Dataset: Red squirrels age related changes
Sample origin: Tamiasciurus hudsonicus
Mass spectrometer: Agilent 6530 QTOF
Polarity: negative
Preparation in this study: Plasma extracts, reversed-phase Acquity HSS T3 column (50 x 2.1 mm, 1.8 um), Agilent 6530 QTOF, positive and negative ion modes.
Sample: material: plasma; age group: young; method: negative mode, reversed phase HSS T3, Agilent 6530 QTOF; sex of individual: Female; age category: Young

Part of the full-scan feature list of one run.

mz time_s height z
793.436 1225 5.3e3 1
450.216 1225 1.8e3 -
449.216 1225 7.0e3 1
468.146 1225 4.2e3 -
521.199 1225 3.3e3 1
515.182 1225 2.5e3 -
271.191 1226 1.2e4 1
443.182 1226 5.0e3 1
511.094 1226 1.9e3 -
293.177 1226 1.7e3 -
221.155 1227 9.1e3 1
444.296 1227 2.7e3 1
315.197 1228 6.5e3 1
481.280 1228 2.4e3 -
313.238 1228 8.8e3 1
239.165 1228 3.8e3 1
419.244 1229 4.1e3 1
525.341 1229 2.0e3 1
783.452 1230 2.7e3 1
475.306 1230 1.0e4 1
511.281 1230 2.3e3 1
163.896 1230 1.7e3 -
601.188 1231 2.1e3 1
162.838 1231 2.1e3 -
289.123 1231 1.9e3 -
873.535 1231 1.6e3 1
433.200 1231 1.2e4 1
527.182 1231 3.3e3 1
160.841 1231 2.4e3 -
817.436 1232 1.1e4 1
455.183 1232 9.1e3 1
497.148 1232 5.7e3 1
533.199 1232 5.4e3 1
522.089 1232 2.3e3 -
523.169 1232 2.2e3 -
885.424 1232 1.8e3 1
144.923 1232 4.2e3 -
480.147 1232 2.4e3 -
425.219 1232 2.2e3 -
595.168 1232 1.9e3 -
557.203 1233 2.7e3 1
627.374 1233 2.2e3 1
444.287 1235 2.1e3 -
453.285 1235 6.9e3 1
443.257 1235 5.1e3 -
134.893 1235 3.1e3 -
475.277 1235 2.4e3 -
431.337 1237 6.1e3 1
623.379 1237 3.7e3 1
317.211 1237 3.9e3 1
377.238 1241 3.4e3 -
403.211 1241 2.1e3 -
315.248 1241 2.0e3 -
427.257 1241 1.9e3 1
507.313 1244 3.0e3 1
287.612 1244 2.2e3 2
242.945 1244 1.9e3 -
102.955 1245 1.7e3 -
269.212 1246 2.8e3 -
289.120 1246 1.8e3 2
441.211 1247 8.8e3 1
431.184 1247 3.2e3 1
409.200 1247 2.1e3 1
509.199 1247 2.1e3 -
354.228 1247 1.7e3 -
747.453 1248 3.5e3 1
229.180 1248 2.7e3 -
459.261 1248 2.2e3 -
473.150 1248 2.0e3 1
315.198 1249 7.7e3 1
257.212 1249 5.0e3 1
480.311 1249 3.2e3 -
349.234 1249 2.3e3 -
544.260 1249 1.7e3 1
253.180 1250 6.5e3 1
351.230 1253 3.1e3 1
635.345 1253 2.5e3 1
175.023 1253 3.7e3 -
457.208 1253 1.7e3 -
621.364 1255 1.7e3 1
493.281 1256 5.8e3 1
421.180 1257 3.1e3 1
283.190 1258 3.5e3 1
513.284 1258 3.2e3 1
289.121 1258 1.7e3 -
481.273 1258 4.6e3 1
119.036 1259 1.2e4 1
955.972 1259 9.1e3 1
329.233 1259 6.1e3 1
444.299 1259 1.9e3 -
357.264 1260 6.2e3 1
381.171 1260 3.3e3 1
301.157 1261 3.9e3 1
309.170 1261 2.1e3 -
265.147 1261 1.9e3 -
313.233 1261 9.2e3 1
523.327 1264 2.3e3 1
513.297 1264 2.0e3 1
429.211 1265 3.1e3 1
446.312 1265 2.1e3 -
913.478 1265 1.9e3 1
473.277 1266 8.1e3 1
401.231 1266 1.6e3 -
415.227 1266 2.5e3 -
871.841 1269 2.2e3 -
871.747 1269 2.1e3 -
969.270 1269 1.8e3 -
871.941 1269 1.8e3 -
968.607 1270 6.2e3 -
968.499 1270 5.1e3 3
968.933 1270 4.9e3 -
968.384 1270 3.0e3 3
871.648 1270 2.1e3 -
297.206 1273 1.7e3 -
250.145 1273 3.9e3 1
317.212 1273 3.8e3 1
658.358 1274 1.8e3 1
477.321 1275 3.2e3 1
595.383 1275 3.0e3 1
269.211 1275 1.9e3 -
379.249 1275 5.1e3 1
609.364 1276 2.6e3 1
376.218 1276 2.1e3 -
313.238 1276 1.8e3 1
593.369 1276 4.9e3 1
584.357 1277 5.0e3 1
383.241 1277 1.8e3 -
585.358 1277 1.6e3 -
351.230 1277 4.9e3 1
333.207 1278 4.9e3 1
307.189 1278 3.9e3 1
387.311 1278 4.5e3 1
229.180 1278 3.3e3 -
364.226 1279 2.3e3 -
509.277 1280 4.2e3 1
389.270 1281 9.8e3 1
269.212 1281 3.9e3 1
329.233 1282 5.3e3 1
405.264 1283 4.0e3 1
407.278 1283 1.7e3 1
536.301 1284 2.3e3 1
455.166 1284 2.3e3 -
512.301 1284 9.4e3 1
266.152 1285 1.9e3 -
485.260 1286 1.1e4 -
593.369 1287 1.1e4 1
267.196 1287 5.0e3 1
269.211 1287 4.0e3 1
331.204 1287 3.7e3 1
486.264 1288 3.9e3 -
399.240 1288 3.3e3 1
496.303 1288 2.7e3 -
297.231 1288 1.8e3 -
265.148 1288 1.2e4 -
501.301 1289 7.0e3 1
378.246 1289 2.7e3 -
591.353 1289 1.9e3 1
355.249 1290 3.6e3 1
319.227 1291 3.0e3 -
480.281 1291 2.3e3 -
637.361 1291 3.6e3 1
605.368 1291 2.5e3 1
511.289 1291 2.0e3 -
283.228 1292 5.5e3 1
339.216 1292 3.0e3 1
311.221 1292 2.0e3 -
647.379 1292 1.8e3 1
469.365 1292 9.4e3 -
299.222 1292 8.1e3 1
410.195 1292 3.3e3 2
569.290 1292 1.9e3 1
611.379 1292 1.7e3 1
317.209 1293 2.8e3 -
505.339 1293 2.4e3 1
475.289 1293 1.8e3 1
276.162 1293 1.7e3 -
383.187 1293 4.9e3 1
288.620 1293 3.7e3 -
461.278 1293 3.2e3 1
753.907 1293 1.7e3 -
775.390 1294 6.9e3 1
269.212 1294 5.0e3 1
281.248 1294 2.7e3 1
343.246 1294 2.0e3 -
410.693 1294 1.8e3 2
451.305 1294 2.1e3 -
311.216 1295 2.2e3 -
243.196 1295 1.1e4 1
363.215 1295 9.9e3 1
477.322 1295 8.1e3 -
467.295 1295 5.2e3 1
353.190 1295 3.3e3 -
431.206 1295 2.6e3 -
382.204 1295 1.7e3 2
429.197 1295 1.7e3 -
293.212 1296 1.2e4 1
405.263 1296 4.6e3 1
445.294 1296 2.0e3 1
329.192 1296 1.7e3 -
425.181 1296 1.6e3 -
378.260 1297 1.8e3 -
580.288 1298 7.0e3 1
485.267 1298 4.6e3 -
570.258 1298 2.3e3 -
648.277 1298 2.0e3 -
584.230 1298 1.8e3 -
529.246 1299 6.6e3 1
494.288 1299 3.6e3 1
455.246 1299 1.9e3 1
484.305 1299 7.2e3 -
515.311 1299 2.9e3 1
762.531 1299 2.2e3 1
407.273 1299 2.2e3 1
459.365 1299 1.6e3 -
525.341 1300 4.2e3 1
356.244 1300 3.9e3 -
475.292 1300 7.1e3 1
586.316 1300 2.7e3 1
424.248 1300 2.1e3 -
357.243 1300 1.7e3 -
415.217 1301 1.7e3 -
271.228 1301 1.2e4 1
293.212 1301 6.8e3 1
317.215 1301 2.5e3 1
377.265 1302 4.9e3 -
431.282 1302 4.1e3 1
552.288 1302 2.7e3 1
443.228 1302 2.5e3 1
319.228 1302 1.9e3 -
394.146 1302 5.3e3 -
411.150 1302 5.2e3 1
347.200 1302 4.9e3 1
667.416 1302 4.4e3 1
199.170 1302 3.3e3 1
828.539 1302 3.2e3 1
433.130 1302 2.6e3 1
645.433 1302 2.5e3 1
689.398 1302 2.4e3 1
430.123 1302 2.3e3 -
391.284 1302 1.8e3 -
709.451 1302 1.8e3 1
683.384 1302 1.8e3 1
661.396 1302 1.7e3 -
545.240 1303 5.4e3 1
335.220 1303 3.6e3 -
269.212 1303 3.1e3 1
391.165 1303 2.8e3 -
804.539 1303 2.4e3 1
436.091 1303 2.1e3 1
323.222 1303 1.9e3 -
381.175 1304 7.0e3 -
467.302 1304 6.1e3 1
277.145 1304 4.0e3 -
457.273 1304 3.0e3 -
535.328 1304 4.2e3 1
447.303 1304 1.9e3 -
525.305 1304 1.8e3 -
885.549 1304 1.8e3 -
174.955 1305 5.5e3 -
474.264 1305 3.7e3 -
223.170 1305 3.6e3 -
435.310 1305 2.3e3 -
527.310 1305 1.8e3 -
378.268 1305 1.8e3 -
647.384 1305 1.6e3 -
537.341 1305 3.0e3 -
437.212 1305 1.8e3 -
485.270 1305 1.7e3 -
477.252 1306 5.1e3 -
528.289 1306 3.8e3 1
477.313 1306 2.5e3 -
187.134 1307 4.0e3 -
305.177 1307 4.0e3 1
431.300 1307 3.1e3 -
595.380 1307 1.7e3 -
793.437 1308 1.9e3 1
450.255 1308 1.6e3 -
437.290 1308 1.0e4 1
459.274 1308 8.3e3 1
689.535 1308 3.5e3 1
783.577 1308 3.3e3 1
479.333 1309 3.2e3 -
770.533 1309 3.1e3 1
436.200 1309 2.6e3 -
908.603 1309 2.5e3 1
478.168 1309 2.4e3 1
505.316 1309 1.7e3 1
355.203 1309 8.4e3 1
446.229 1309 7.3e3 1
623.379 1309 5.3e3 1
757.490 1309 4.4e3 1
396.217 1309 3.5e3 2
211.170 1309 3.2e3 -
576.288 1309 3.0e3 -
617.478 1309 2.7e3 1
416.144 1309 2.6e3 -
398.174 1309 2.0e3 -
472.328 1309 2.0e3 -
698.469 1309 1.9e3 -
495.288 1309 1.7e3 1
811.450 1309 1.6e3 1
485.288 1309 1.6e3 -
550.313 1310 6.2e3 -
319.225 1310 5.2e3 -
380.167 1310 4.9e3 -
519.400 1310 4.4e3 1
433.219 1310 4.3e3 1
128.950 1310 2.5e3 -
376.205 1310 2.5e3 -
514.223 1310 1.8e3 -
838.557 1310 1.8e3 -
335.146 1310 1.1e4 1
359.221 1310 9.1e3 1
489.317 1310 7.9e3 1
377.272 1310 7.3e3 -
257.130 1310 7.3e3 1
329.131 1310 5.8e3 -
293.248 1310 5.1e3 -
373.218 1310 4.8e3 1
501.278 1310 4.4e3 -
551.300 1310 4.2e3 -
895.557 1310 4.1e3 1
403.134 1310 3.6e3 -
557.308 1310 3.5e3 1
328.100 1310 3.2e3 -
325.117 1310 3.0e3 -
117.928 1310 2.7e3 -
295.159 1310 2.6e3 -
655.436 1310 2.6e3 -
347.104 1310 2.4e3 -
248.962 1310 2.4e3 -
740.485 1310 2.3e3 -
705.458 1310 2.0e3 1
102.951 1310 2.0e3 -
637.471 1310 1.9e3 1
716.488 1311 1.1e4 1
387.275 1311 9.7e3 1
331.218 1311 6.2e3 -
283.229 1311 3.9e3 -
134.894 1311 3.8e3 1
367.244 1311 3.6e3 1
854.553 1311 3.4e3 -
487.291 1311 3.0e3 1
455.167 1311 3.0e3 1
215.033 1311 2.7e3 -
502.290 1311 2.7e3 -
643.485 1311 2.5e3 1
784.478 1311 2.0e3 -
369.234 1311 1.9e3 -
110.976 1311 1.8e3 -
531.445 1311 1.6e3 -
630.303 1311 9.5e3 1
498.266 1311 5.7e3 -
363.216 1311 5.2e3 1
359.115 1311 3.1e3 -
429.194 1311 3.0e3 -
620.279 1311 2.8e3 -
634.251 1311 2.5e3 1
680.483 1311 2.2e3 -
556.319 1311 2.1e3 -
455.242 1311 2.1e3 -
356.062 1311 1.8e3 -
648.267 1311 1.7e3 -
120.996 1312 8.9e3 -
284.224 1312 4.9e3 -
698.294 1312 2.3e3 -
594.305 1312 2.2e3 -
648.260 1312 2.0e3 1
771.419 1312 1.9e3 -
814.560 1312 9.8e3 1
397.174 1312 5.9e3 -
243.197 1312 5.8e3 -
516.288 1312 5.3e3 1
778.558 1312 2.7e3 -
634.247 1312 2.5e3 1
882.547 1312 1.9e3 -
475.276 1313 6.2e3 -
545.241 1313 4.4e3 -
411.070 1313 3.9e3 1
467.288 1313 1.7e3 -
663.320 1313 1.6e3 -
894.515 1314 5.9e3 1
858.531 1314 2.8e3 -
478.302 1314 2.5e3 -
743.273 1314 5.4e3 1
347.258 1314 4.4e3 1
461.326 1314 3.7e3 1
709.154 1314 3.6e3 1
807.510 1314 3.1e3 1
73.030 1315 5.5e3 -
697.430 1315 5.4e3 1
496.101 1315 5.0e3 1
416.170 1315 4.6e3 -
237.186 1315 4.5e3 1
513.175 1315 4.2e3 1
531.134 1315 3.2e3 1
506.132 1315 2.7e3 -
507.153 1315 2.7e3 -
675.361 1315 2.5e3 1
503.141 1315 2.2e3 1
